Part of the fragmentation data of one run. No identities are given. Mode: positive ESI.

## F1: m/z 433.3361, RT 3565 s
# Peak m/z, Rel. Int.
85.0969, 3569
99.0528, 2063
127.0166, 5473
141.0634, 6401
148.9540, 3200
205.0975, 1400
207.1457, 655
223.1417, 861
275.0841, 9999
278.9772, 578
289.2366, 8031
293.1510, 2038
307.2352, 2333
310.2294, 581
320.9689, 1410
323.0186, 699
348.4277, 822
349.2918, 1042
377.0209, 3112
397.4819, 509
415.3057, 5703
416.4254, 856

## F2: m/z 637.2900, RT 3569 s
# Peak m/z, Rel. Int.
313.0440, 109
369.1599, 348
370.9416, 140
393.0524, 202
449.1465, 2037
450.0848, 156
525.2068, 264
581.2454, 2680
637.2861, 9999

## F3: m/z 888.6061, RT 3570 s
# Peak m/z, Rel. Int.
184.1187, 485
344.6678, 489
361.4366, 519
441.4626, 888
470.4211, 986
474.3731, 505
504.5835, 453
521.7019, 500
535.9152, 747
546.5940, 565
549.3676, 541
563.2590, 734
591.5750, 853
601.6112, 435
604.6449, 507
606.8513, 789
615.6277, 494
623.5416, 610
627.6653, 1258
628.7258, 9999
631.7124, 509
632.5154, 773
703.7809, 480
759.7175, 479
761.0231, 473
783.8921, 508
811.8917, 572
814.5479, 586
827.7192, 647
832.4814, 3325
843.6263, 718
844.9082, 630
852.8953, 722
853.7617, 1963
870.7256, 2773
871.7445, 4680

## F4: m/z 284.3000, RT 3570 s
# Peak m/z, Rel. Int.
137.1182, 509
150.1921, 486
158.1744, 1465
227.1790, 420
247.2652, 602
248.2899, 1749
249.3105, 6381
256.2711, 794
266.2497, 3479
267.2357, 9999
268.0441, 473

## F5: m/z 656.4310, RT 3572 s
# Peak m/z, Rel. Int.
237.0818, 452
443.1820, 595
499.2451, 9999
555.3079, 6010
611.3708, 1250

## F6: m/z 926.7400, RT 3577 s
# Peak m/z, Rel. Int.
369.1992, 7446
581.3832, 1061
637.4390, 1778
727.4261, 1263
783.4226, 4802
815.5317, 1401
839.4883, 9999
871.4612, 3632
895.5328, 1571

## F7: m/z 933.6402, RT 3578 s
# Peak m/z, Rel. Int.
283.3481, 875
311.3086, 1364
357.2216, 842
368.3631, 711
413.1833, 826
449.2465, 597
467.8465, 879
544.4916, 588
572.3996, 601
573.5242, 2024
583.4398, 686
591.8116, 839
621.6436, 571
673.7292, 906
691.7983, 1404
692.4517, 826
693.5338, 962
708.4286, 834
737.8611, 1347
742.5466, 621
748.5917, 2184
765.3956, 740
813.9097, 778
821.5303, 2976
822.5649, 741
850.7717, 1183
869.6420, 811
872.8986, 1367
877.4973, 9999
878.4302, 1618
889.5596, 824
898.6658, 962
915.8025, 2806
916.5188, 1528
919.1311, 796
925.5132, 833

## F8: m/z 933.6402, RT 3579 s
# Peak m/z, Rel. Int.
382.2704, 751
427.3998, 845
475.4879, 497
595.7932, 442
609.2112, 749
620.7056, 475
640.7443, 569
652.4473, 490
653.4833, 700
662.7684, 1293
664.4700, 564
667.2867, 485
673.5674, 4177
680.3801, 414
697.6234, 987
715.4584, 1116
720.5569, 804
721.9268, 402
723.4614, 427
730.4181, 709
748.5529, 596
751.7111, 422
767.8717, 872
773.9891, 577
801.7203, 442
821.4266, 909
836.5079, 701
873.5778, 1328
875.8090, 1106
877.5387, 9530
878.7020, 1882
897.1711, 695
898.5619, 1179
915.8065, 5556
916.7509, 1800
933.6389, 9999

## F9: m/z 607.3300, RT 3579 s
# Peak m/z, Rel. Int.
95.0867, 231
97.1021, 165
109.1026, 194
147.1181, 164
223.0543, 600
224.0570, 337
225.0565, 161
241.0652, 419
242.0684, 156
279.1172, 3047
280.1206, 3469
281.1230, 1520
297.1280, 475
298.1308, 604
299.1327, 333
335.1800, 321
336.1838, 413
337.1869, 330
343.0891, 323
344.0932, 358
345.0954, 213
354.1946, 229
355.1950, 148
361.1024, 275
362.1045, 275
400.1540, 276
418.1657, 176
419.1693, 174
419.2615, 324
494.1972, 337
495.2019, 535
550.2631, 159
551.2657, 578
607.3275, 9999

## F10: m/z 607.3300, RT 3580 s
# Peak m/z, Rel. Int.
222.9854, 729
241.0273, 1305
242.0219, 916
271.1544, 930
272.1698, 1351
273.1359, 933
279.0660, 3130
280.0703, 3073
281.0774, 1142
297.0442, 1249
298.0666, 1207
299.0620, 559
323.3105, 454
335.1355, 2212
336.1553, 3833
337.1750, 2519
343.0498, 487
344.0520, 470
354.1453, 694
400.1613, 421
438.1201, 550
493.1751, 806
494.2217, 2575
495.2411, 2129
549.4453, 488
550.2959, 3227
551.2871, 9999
589.5552, 711

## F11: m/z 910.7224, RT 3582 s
# Peak m/z, Rel. Int.
283.3334, 796
297.8618, 475
349.2787, 812
449.4168, 826
462.8862, 720
539.5894, 760
550.3199, 1175
569.5934, 1850
628.6146, 5312
650.6901, 9999
654.4683, 2226
748.6295, 1340
769.7118, 1545
820.8729, 1121
847.8728, 912
852.5487, 1007
854.3655, 2693
892.7072, 928
893.6229, 1476

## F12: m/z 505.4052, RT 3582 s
# Peak m/z, Rel. Int.
221.2652, 449
225.1490, 488
240.2762, 649
241.2801, 654
249.2353, 853
250.2367, 417
267.2672, 925
281.1885, 808
282.2530, 987
283.2035, 849
317.2877, 426
381.2525, 619
407.4583, 482
415.3562, 537
433.3969, 2285
469.4001, 1435
487.4939, 9999
488.3895, 5259
489.2407, 758

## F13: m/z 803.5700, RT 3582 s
# Peak m/z, Rel. Int.
107.1027, 643
108.0826, 546
153.9663, 613
184.0753, 7240
219.1765, 9999
220.1799, 7753
221.1818, 1401
309.1182, 655
382.3526, 682
464.2002, 724
474.0093, 823
642.0317, 574

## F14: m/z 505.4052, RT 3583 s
# Peak m/z, Rel. Int.
249.1964, 705
250.2647, 433
253.1734, 583
267.2792, 608
281.1715, 957
282.2673, 887
283.0870, 776
433.3844, 1909
445.4614, 494
469.5711, 663
473.5470, 403
477.2596, 688
487.4382, 9999
488.3772, 7721
489.1848, 487
497.1235, 452

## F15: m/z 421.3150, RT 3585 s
# Peak m/z, Rel. Int.
156.0945, 2945
157.1522, 1070
282.3169, 434
295.2480, 426
309.3076, 835
349.3608, 415
365.2496, 8536
366.2694, 1173
375.4595, 407
402.8185, 1079
403.4536, 9999
404.4600, 1943

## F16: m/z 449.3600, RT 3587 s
# Peak m/z, Rel. Int.
85.0933, 3772
99.0736, 2751
141.1003, 7909
142.0810, 6508
143.1606, 1332
149.0521, 984
149.9833, 767
151.0660, 487
289.1557, 4216
290.1680, 9999
291.1362, 9242
307.2314, 964
308.2170, 2668
309.1913, 3559
393.0508, 6884
403.3439, 421
413.3797, 1046
421.4613, 424
430.4321, 1016
431.4164, 7236
433.1932, 871

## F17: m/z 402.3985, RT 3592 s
# Peak m/z, Rel. Int.
92.8619, 1765
116.0833, 1526
131.0329, 1748
132.0895, 2093
168.0804, 1660
224.9263, 1779
283.2664, 9999
346.0494, 6529
347.0450, 8938
360.3319, 4578
363.2067, 1750

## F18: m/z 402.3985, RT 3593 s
# Peak m/z, Rel. Int.
113.0908, 622
149.1866, 858
163.1815, 616
189.0965, 923
208.2010, 702
217.2423, 902
219.0891, 708
233.2588, 1201
234.1923, 648
235.2168, 1393
247.1996, 1407
248.2923, 1533
261.2278, 1131
262.2003, 2178
270.1922, 1330
278.2838, 909
282.3002, 602
283.3185, 5244
284.2041, 1433
293.9338, 1116
297.2114, 1072
300.2247, 738
303.0701, 1683
304.2408, 670
306.3070, 602
309.1143, 855
311.2173, 761
318.3166, 1578
328.3386, 782
329.1619, 653
345.1400, 994
346.2503, 4492
347.1358, 5756
360.3583, 4279
384.4297, 9999
385.3420, 8046

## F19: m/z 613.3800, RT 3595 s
# Peak m/z, Rel. Int.
444.1851, 747
445.1868, 692
499.2451, 583
500.2476, 4602
501.2514, 9999
556.3131, 731
557.3146, 3745

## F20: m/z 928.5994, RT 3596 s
# Peak m/z, Rel. Int.
158.8434, 409
173.0978, 3253
174.1004, 500
181.0276, 1442
201.0931, 3164
202.0967, 1178
229.1592, 703
233.1199, 1469
234.1244, 578
263.2086, 492
313.1209, 697
369.1864, 9999
370.1896, 6081
402.3991, 412
433.1544, 792
434.1577, 497
472.2426, 822
638.3136, 887
728.2874, 608
783.3486, 437
784.3533, 2200
839.4267, 416
840.4167, 3104
872.4494, 491
896.4824, 562

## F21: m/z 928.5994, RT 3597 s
# Peak m/z, Rel. Int.
369.2382, 4033
370.2548, 2492
472.4444, 402
526.3170, 453
581.3517, 665
582.4423, 459
637.4416, 1242
638.4514, 1859
727.3588, 419
728.4976, 973
783.4521, 1316
784.4413, 4226
816.5073, 980
839.7358, 1889
840.5016, 9999
841.2056, 512
872.4675, 2983
896.6228, 1672

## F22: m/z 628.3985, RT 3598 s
# Peak m/z, Rel. Int.
265.2604, 491
269.2788, 490
339.2781, 2790
340.3084, 1616
341.3120, 9999
342.2965, 7861
572.3945, 599
593.5861, 602
610.5081, 2500
611.5005, 1445

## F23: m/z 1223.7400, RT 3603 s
# Peak m/z, Rel. Int.
443.1758, 1299
444.1842, 823
499.2461, 7675
500.2476, 9999
501.2510, 3801
555.3062, 4614
556.3121, 6674
557.3134, 2988
611.3771, 597
612.3749, 1963
613.3745, 682
1143.8761, 456
1179.4548, 421

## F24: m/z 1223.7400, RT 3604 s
# Peak m/z, Rel. Int.
499.2760, 2256
500.3034, 2937
501.2804, 1027
555.3823, 1994
556.3535, 3100
557.3815, 1229
611.4325, 6064
612.4235, 9999
613.3970, 5170

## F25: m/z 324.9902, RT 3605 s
# Peak m/z, Rel. Int.
85.0864, 1482
98.0798, 745
110.1047, 747
125.0681, 3958
143.1205, 846
154.0933, 1162
205.2469, 968
213.2695, 1095
223.1108, 2052
225.1183, 1522
233.2761, 1138
240.2493, 787
251.3181, 1249
253.2592, 6997
264.2533, 1227
269.1671, 7750
269.9641, 947
271.3377, 8975
283.2039, 453
293.2055, 1778
307.2859, 9999

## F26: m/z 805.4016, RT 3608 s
# Peak m/z, Rel. Int.
116.9692, 2873
184.0753, 9999
185.0791, 749
195.0381, 7299

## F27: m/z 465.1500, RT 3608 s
# Peak m/z, Rel. Int.
347.3219, 1312
357.3381, 1772
375.3685, 9999
393.3547, 7255
411.4583, 464
447.4326, 1548
448.1149, 3969

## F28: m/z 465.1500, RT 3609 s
# Peak m/z, Rel. Int.
347.2941, 1509
357.3415, 1761
375.3385, 9999
393.3571, 7206
411.3559, 415
447.9072, 5810

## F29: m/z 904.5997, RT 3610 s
# Peak m/z, Rel. Int.
223.2320, 1228
230.0957, 2026
253.1204, 3682
299.2804, 1108
311.3416, 1471
391.2410, 1858
437.4558, 1450
485.3648, 2131
542.5439, 1146
580.6328, 2024
603.5758, 2544
605.6349, 3630
610.5416, 2167
633.7328, 1349
638.6785, 1277
641.4595, 1510
649.5808, 1990
653.6322, 2446
693.5044, 1175
701.6949, 2699
711.8995, 2351
714.8231, 1550
763.7960, 1679
792.5896, 2357
807.9681, 1411
813.5939, 2017
831.7783, 1106
832.6581, 1359
844.7386, 2234
845.7445, 1611
848.4426, 2812
850.6364, 1366
872.5835, 1208
886.7764, 9999
887.8545, 7609
896.0410, 2006

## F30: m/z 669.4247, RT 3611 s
# Peak m/z, Rel. Int.
283.1984, 517
417.1815, 468
451.7133, 2619
462.3898, 413
540.4811, 515
550.7473, 565
611.3572, 9999
634.7017, 712
650.9831, 414
652.3105, 4545

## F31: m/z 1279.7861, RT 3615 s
# Peak m/z, Rel. Int.
629.4467, 1586
632.1503, 812
646.4756, 1036
658.3647, 2505
659.5226, 921
674.4000, 4240
675.3386, 9999
676.3879, 2942
690.4535, 415
736.5391, 1151
869.8466, 1378
909.7502, 1417
962.4902, 2859
985.9769, 1467
1038.0381, 1820
1236.0306, 2229
1243.8905, 1532
1247.8192, 1141
1261.8805, 2866

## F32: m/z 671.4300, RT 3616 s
# Peak m/z, Rel. Int.
385.3336, 689
611.5280, 1291
612.4324, 9999
613.4158, 432
615.3927, 413
653.4918, 1086
654.5909, 1009

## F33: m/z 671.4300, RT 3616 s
# Peak m/z, Rel. Int.
385.3179, 777
611.4021, 1202
612.4066, 9999
613.4886, 402
653.7300, 1274
654.6316, 1153

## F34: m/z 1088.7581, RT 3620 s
# Peak m/z, Rel. Int.
354.3746, 2109
388.2975, 5959
406.4190, 1893
454.3266, 2439
462.2649, 3142
465.8294, 1735
467.3446, 2269
478.3438, 9999
489.3135, 1275
531.0167, 2956
564.5559, 1699
568.5187, 1279
623.1777, 2050
633.5079, 2302
684.9078, 1153
715.3948, 2040
725.7371, 1529
730.4817, 1869
785.0974, 1453
788.0471, 3050
791.4438, 1350
810.4231, 1935
848.6573, 1198
869.4934, 1935
912.6302, 1100
945.2668, 2758
1011.2019, 1216
1015.0452, 2872
1028.7836, 2951
1032.5496, 5164
1052.9343, 4805
1056.8336, 2844
1061.8175, 3233
1070.8070, 7013
1071.8350, 7929
1072.7106, 3312

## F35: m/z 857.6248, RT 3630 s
# Peak m/z, Rel. Int.
184.0107, 1835
195.0493, 651
203.1188, 705
219.1152, 9999
275.2201, 4211
651.3955, 420
672.3335, 535
784.5665, 771
801.5897, 555
838.6802, 463
839.6908, 876
840.6813, 2571

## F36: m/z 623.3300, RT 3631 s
# Peak m/z, Rel. Int.
117.0113, 9999
147.0222, 1326
147.1185, 491
159.0223, 871
165.0330, 1732
211.0540, 778
215.0854, 1549
229.0051, 645
267.1177, 408
305.0374, 497
323.1805, 1439
331.0895, 1351
353.1913, 2820
361.1006, 4882
371.2023, 1200
387.1528, 2186
417.1635, 8534
433.1590, 713
434.1622, 1174
511.1969, 550
623.3251, 4265

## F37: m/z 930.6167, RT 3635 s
# Peak m/z, Rel. Int.
331.1918, 3052
348.2775, 2829
373.3780, 3776
403.3678, 2872
445.3603, 3112
469.1762, 7321
470.2961, 5640
483.2816, 8103
507.6064, 3746
578.5372, 4239
590.4878, 2373
605.6130, 3916
606.7493, 2315
620.4716, 2326
633.5452, 2955
640.0710, 3329
644.4116, 3301
657.4566, 2390
695.5498, 2455
702.7979, 2940
744.3613, 2730
785.4772, 4406
786.6118, 5042
804.5280, 3267
841.6558, 9999
842.4971, 9879
854.2927, 2983
856.5627, 2697
870.6558, 3312
876.1504, 2457
885.3444, 4849
888.6820, 2932
898.4922, 3695
913.0339, 3680
913.6560, 6384
919.1610, 2384

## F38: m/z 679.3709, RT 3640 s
# Peak m/z, Rel. Int.
184.0752, 9999
185.0785, 1426
290.2403, 440
549.3178, 1388
605.3815, 1743
661.4318, 527

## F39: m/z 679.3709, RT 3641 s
# Peak m/z, Rel. Int.
184.0372, 2944
185.0504, 477
290.2108, 725
423.4511, 505
437.3854, 484
567.4094, 433
605.3871, 475
607.2991, 898
611.4835, 1151
623.4050, 2846
661.4703, 9999
662.5906, 1230

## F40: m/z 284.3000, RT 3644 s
# Peak m/z, Rel. Int.
102.1303, 409
158.1648, 1257
172.1223, 533
199.2498, 469
213.2298, 455
248.2431, 2033
249.2514, 5717
256.2679, 1130
266.2483, 4917
267.2466, 9999

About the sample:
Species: Mus musculus
Mass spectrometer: LTQ Orbitrap Velos
Preparation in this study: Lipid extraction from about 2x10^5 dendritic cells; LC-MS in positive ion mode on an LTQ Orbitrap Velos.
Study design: Lipidomics of mouse dendritic cells infected with wild-type West Nile virus (NY strain), compared with mock-inoculated and untreated cells. Cells were sampled over a time course from 0 to 24 hours with two biological replicates per condition.
Sample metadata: method: lipidomics, positive mode, LTQ Orbitrap Velos; time: 12 h; treatment: West Nile virus wild type (WNV-NY); material: dendritic cells
Dataset: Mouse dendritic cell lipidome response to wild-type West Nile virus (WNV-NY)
